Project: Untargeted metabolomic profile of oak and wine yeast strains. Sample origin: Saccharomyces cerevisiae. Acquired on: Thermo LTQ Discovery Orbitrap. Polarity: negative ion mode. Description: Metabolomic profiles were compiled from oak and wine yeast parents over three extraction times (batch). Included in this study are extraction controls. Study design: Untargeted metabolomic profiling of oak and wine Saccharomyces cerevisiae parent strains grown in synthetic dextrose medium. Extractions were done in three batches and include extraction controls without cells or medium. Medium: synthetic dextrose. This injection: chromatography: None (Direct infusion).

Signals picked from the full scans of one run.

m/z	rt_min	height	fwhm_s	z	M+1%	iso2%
655.674	0.19	2.5e5	2	-	-	-
655.585	0.19	2.4e5	4	3	127	-
314.979	0.19	2.2e5	8	-	-	-
655.539	0.19	1.7e5	5	1	52	-
206.937	0.19	9.9e4	12	-	-	-
97.960	0.19	6.5e4	9	-	-	-
118.942	0.19	4.0e4	4	-	-	-
196.932	0.19	3.3e4	7	-	-	-
326.581	0.20	1.5e5	3	-	-	-
164.013	0.20	1.1e5	5	-	-	-
406.764	0.20	5.1e4	8	-	-	-
178.963	0.20	3.4e4	6	-	-	-
383.115	0.20	2.5e4	4	-	-	-
277.023	0.21	5.8e5	5	-	-	-
656.230	0.21	4.2e5	4	-	-	-
113.025	0.21	3.4e5	20	-	-	-
656.281	0.21	3.3e5	7	-	-	-
232.893	0.21	2.7e5	7	-	-	-
656.414	0.21	1.6e5	5	-	-	-
495.042	0.21	1.6e5	8	-	-	-
78.959	0.21	1.5e5	8	-	-	-
164.039	0.21	9.4e4	9	-	-	-
272.056	0.21	9.0e4	4	-	-	-
164.035	0.21	7.9e4	11	-	-	-
310.011	0.21	6.8e4	10	-	-	-
280.985	0.21	6.6e4	12	-	-	-
326.109	0.21	5.6e4	4	-	-	-
72.939	0.21	4.3e4	5	-	-	-
319.925	0.21	3.9e4	5	-	-	-
130.088	0.21	3.5e4	9	-	-	-
196.265	0.21	2.2e4	4	-	-	-
656.397	0.22	3.7e5	4	-	-	-
277.033	0.22	3.6e5	6	1	9	-
132.030	0.22	9.4e4	7	-	-	-
254.958	0.22	8.4e4	6	-	-	-
72.937	0.22	6.9e4	2	-	-	-
72.921	0.22	6.4e4	3	-	-	-
164.115	0.22	6.3e4	5	-	-	-
116.072	0.22	5.3e4	12	-	-	-
281.969	0.22	5.1e4	6	-	-	-
232.902	0.22	5.0e4	10	-	-	-
338.989	0.22	4.3e4	7	-	-	-
72.930	0.22	4.2e4	3	-	-	-
215.033	0.22	3.1e4	5	-	-	-
292.821	0.22	3.0e4	6	-	-	-
96.970	0.22	5.2e5	12	-	-	-
326.592	0.22	2.2e5	3	-	-	-
450.902	0.22	1.6e5	5	-	-	-
59.014	0.22	1.5e5	12	-	-	-
163.995	0.22	9.7e4	4	-	-	-
163.984	0.22	9.0e4	2	-	-	-
184.002	0.22	8.6e4	8	-	-	-
164.022	0.22	8.1e4	11	-	-	-
163.929	0.22	7.1e4	10	-	-	-
88.041	0.22	5.8e4	8	-	-	-
72.865	0.22	4.9e4	5	-	-	-
229.012	0.22	3.5e4	3	-	-	-
145.062	0.23	5.5e5	14	-	-	-
146.046	0.23	5.1e5	7	-	-	-
655.710	0.23	2.8e5	3	-	-	-
134.916	0.23	2.0e5	11	-	-	-
174.088	0.23	1.7e5	7	-	-	-
325.125	0.23	1.6e5	6	-	-	-
270.839	0.23	1.4e5	7	-	-	-
85.030	0.23	1.1e5	14	-	-	-
224.948	0.23	1.1e5	8	-	-	-
72.871	0.23	7.6e4	3	-	-	-
163.945	0.23	6.7e4	5	-	-	-
72.880	0.23	6.7e4	5	-	-	-
699.756	0.23	4.4e4	10	-	-	-
270.848	0.23	3.4e4	3	-	-	-
656.243	0.24	3.6e5	4	-	-	-
485.943	0.24	4.7e4	11	-	-	-
656.314	0.25	3.3e5	4	-	-	-
164.066	0.25	1.1e5	3	-	-	-
72.914	0.25	7.8e4	3	-	-	-
354.152	0.25	5.4e4	6	-	-	-
656.134	0.26	3.6e5	4	-	-	-
655.892	0.26	3.1e5	2	-	-	-
164.055	0.26	1.3e5	4	-	-	-
194.947	0.26	9.6e4	8	-	-	-
164.050	0.26	7.9e4	5	-	-	-
195.581	0.26	5.0e4	3	-	-	-
397.075	0.26	4.1e4	6	-	-	-
73.030	0.26	3.7e4	9	-	-	-
359.119	0.26	2.1e5	8	-	-	-
217.012	0.26	8.4e4	8	-	-	-
656.691	0.26	7.8e4	7	-	-	-
366.109	0.26	7.3e4	9	-	-	-
164.044	0.26	7.0e4	8	-	-	-
352.935	0.26	6.4e4	8	-	-	-
83.014	0.26	3.8e4	6	-	-	-
164.075	0.27	9.5e4	4	-	-	-
168.991	0.27	9.2e4	10	-	-	-
164.096	0.27	8.5e4	4	-	-	-
164.106	0.27	8.2e4	4	-	-	-
72.934	0.27	5.9e4	6	-	-	-
164.129	0.27	5.0e4	5	-	-	-
183.018	0.27	4.8e4	8	-	-	-
115.077	0.27	3.4e4	3	-	-	-
179.056	0.28	5.0e5	15	-	-	-
157.064	0.28	1.5e5	13	-	-	-
163.922	0.28	1.2e5	5	-	-	-
163.931	0.28	1.2e5	4	-	-	-
156.991	0.28	8.6e4	11	-	-	-
158.970	0.28	7.3e4	9	-	-	-
72.857	0.28	6.7e4	22	-	-	-
244.893	0.28	5.3e4	7	-	-	-
131.035	0.28	5.1e4	13	-	-	-
314.988	0.28	4.9e4	3	-	-	-
234.872	0.28	3.0e4	5	-	-	-
655.779	0.29	3.7e5	4	-	-	-
655.630	0.29	2.6e5	3	-	-	-
367.105	0.29	2.3e5	10	-	-	-
72.860	0.29	7.0e4	4	-	-	-
72.837	0.29	5.0e4	4	-	-	-
118.051	0.29	4.6e4	16	-	-	-
93.035	0.29	3.2e4	6	-	-	-
655.906	0.30	3.1e5	5	-	-	-
326.587	0.30	2.2e5	5	-	-	-
163.943	0.30	6.0e4	2	-	-	-
655.544	0.30	2.9e5	1	3	99	-
655.321	0.30	8.5e4	7	-	-	-
232.929	0.30	4.3e4	4	-	-	-
159.030	0.30	4.3e4	7	-	-	-
655.717	0.31	2.7e5	2	-	-	-
272.828	0.31	6.1e4	10	-	-	-
72.897	0.31	4.9e4	10	-	-	-
293.179	0.31	4.8e4	15	-	-	-
99.009	0.31	4.6e4	23	-	-	-
190.882	0.31	4.3e4	9	-	-	-
326.553	0.31	3.5e4	5	-	-	-
87.273	0.31	3.3e4	12	-	-	-
419.502	0.31	2.8e4	4	-	-	-
656.262	0.32	4.6e5	5	-	-	-
656.169	0.32	3.5e5	2	-	-	-
656.283	0.32	3.2e5	4	-	-	-
656.012	0.32	3.0e5	3	-	-	-
656.101	0.32	2.1e5	3	-	-	-
656.408	0.32	9.1e4	3	-	-	-
72.916	0.32	8.5e4	3	-	-	-
164.051	0.32	7.0e4	6	-	-	-
163.987	0.32	6.8e4	7	-	-	-
195.575	0.32	5.9e4	5	-	-	-
72.913	0.32	5.2e4	3	-	-	-
125.025	0.32	4.8e4	23	-	-	-
164.102	0.32	3.8e4	6	-	-	-
94.981	0.32	3.0e4	2	-	-	-
72.837	0.33	5.2e4	13	-	-	-
656.460	0.34	3.2e5	6	-	-	-
164.088	0.34	1.0e5	3	-	-	-
72.928	0.34	6.5e4	10	-	-	-
72.940	0.34	5.8e4	5	-	-	-
656.786	0.34	5.1e4	6	-	-	-
164.081	0.34	3.9e4	5	-	-	-
655.826	0.35	4.3e5	8	-	-	-
72.883	0.35	7.3e4	6	-	-	-
72.867	0.35	6.1e4	26	-	-	-
281.248	0.35	3.4e4	3	-	-	-
655.247	0.35	6.2e4	5	-	-	-
655.769	0.36	3.3e5	7	-	-	-
163.930	0.36	1.1e5	3	-	-	-
72.864	0.36	8.0e4	12	-	-	-
72.867	0.36	6.9e4	21	-	-	-
655.213	0.36	6.5e4	8	-	-	-
72.843	0.36	5.8e4	14	-	-	-
326.622	0.36	5.5e4	2	-	-	-
485.937	0.36	4.7e4	2	-	-	-
272.837	0.36	4.2e4	10	-	-	-
72.846	0.36	4.0e4	15	-	-	-
357.015	0.36	2.9e4	2	-	-	-
81.651	0.36	2.1e4	2	-	-	-
655.975	0.37	5.1e5	7	-	-	-
116.960	0.37	5.7e4	14	-	-	-
656.544	0.37	4.8e4	4	-	-	-
143.108	0.37	4.2e4	14	-	-	-
236.861	0.38	2.8e5	11	-	-	-
198.905	0.38	1.6e5	11	-	-	-
115.017	0.38	1.3e5	15	-	-	-
163.933	0.38	1.1e5	3	-	-	-
336.817	0.38	9.4e4	7	-	-	-
163.953	0.38	9.3e4	5	-	-	-
196.962	0.38	6.3e4	9	-	-	-
157.124	0.38	4.4e4	16	-	-	-
196.315	0.38	2.9e4	4	-	-	-
655.662	0.39	3.0e5	4	-	-	-
655.618	0.39	1.8e5	4	-	-	-
326.595	0.39	1.7e5	3	-	-	-
220.887	0.39	1.3e5	13	-	-	-
163.960	0.39	1.1e5	4	-	-	-
72.856	0.39	9.3e4	4	-	-	-
160.950	0.39	8.5e4	6	-	-	-
163.917	0.39	8.0e4	3	-	-	-
238.859	0.39	6.7e4	12	-	-	-
154.916	0.39	4.9e4	13	-	-	-
163.866	0.39	3.0e4	4	-	-	-
292.827	0.39	2.8e4	8	-	-	-
159.007	0.39	1.5e5	13	-	-	-
338.816	0.39	3.5e4	2	-	-	-
276.853	0.39	2.9e4	8	-	-	-
